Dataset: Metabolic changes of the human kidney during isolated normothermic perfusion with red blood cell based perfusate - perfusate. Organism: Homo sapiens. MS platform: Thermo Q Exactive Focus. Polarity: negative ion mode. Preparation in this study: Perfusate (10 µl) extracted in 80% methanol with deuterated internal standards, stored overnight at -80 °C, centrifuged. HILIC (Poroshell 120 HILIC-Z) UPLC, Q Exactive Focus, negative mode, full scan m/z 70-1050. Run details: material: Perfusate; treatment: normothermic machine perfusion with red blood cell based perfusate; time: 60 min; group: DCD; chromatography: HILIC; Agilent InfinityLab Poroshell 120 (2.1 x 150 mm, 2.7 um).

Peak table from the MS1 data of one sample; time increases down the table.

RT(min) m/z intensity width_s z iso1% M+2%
11.61 541.053 5.1e4 3 - - -
11.61 119.070 4.4e4 13 - - -
11.61 119.001 3.9e4 12 - - -
11.62 98.974 8.6e4 12 - - -
11.62 370.910 1.4e5 5 - - -
11.64 294.915 1.7e5 5 - - -
11.64 546.873 4.1e4 1 - - -
11.64 162.041 4.0e4 1 - - -
11.64 434.986 3.1e4 2 - - -
11.64 560.019 5.4e4 5 - - -
11.64 250.144 5.2e4 32 - - -
11.64 202.948 5.2e4 2 - - -
11.64 125.900 4.6e4 2 - - -
11.64 158.962 4.0e4 5 - - -
11.64 116.983 3.5e4 4 - - -
11.65 270.908 1.5e5 7 - - -
11.65 78.956 7.9e4 2 - - -
11.66 446.871 5.0e4 2 - - -
11.67 115.003 8.5e4 10 - - -
11.67 450.900 8.3e4 2 - - -
11.67 470.880 7.6e4 2 - - -
11.68 201.026 2.1e5 5 - - -
11.68 171.103 8.9e4 2 - - -
11.69 679.123 2.4e5 9 - - -
11.69 199.957 1.6e5 4 - - -
11.69 274.937 1.5e5 4 - - -
11.69 176.655 1.5e5 3 - - -
11.69 173.282 1.4e5 4 - - -
11.69 439.086 1.1e5 3 - - -
11.70 624.859 2.9e5 5 - - -
11.70 260.077 1.4e5 3 - - -
11.70 820.371 9.6e4 2 - - -
11.70 467.047 2.9e5 14 - - -
11.70 446.027 1.7e5 5 - - -
11.70 584.975 1.7e5 14 - - -
11.70 357.910 1.6e5 6 - - -
11.70 348.865 1.5e5 3 - - -
11.70 212.912 1.4e5 6 - - -
11.71 751.833 2.8e5 5 - - -
11.71 388.876 1.7e5 8 - - -
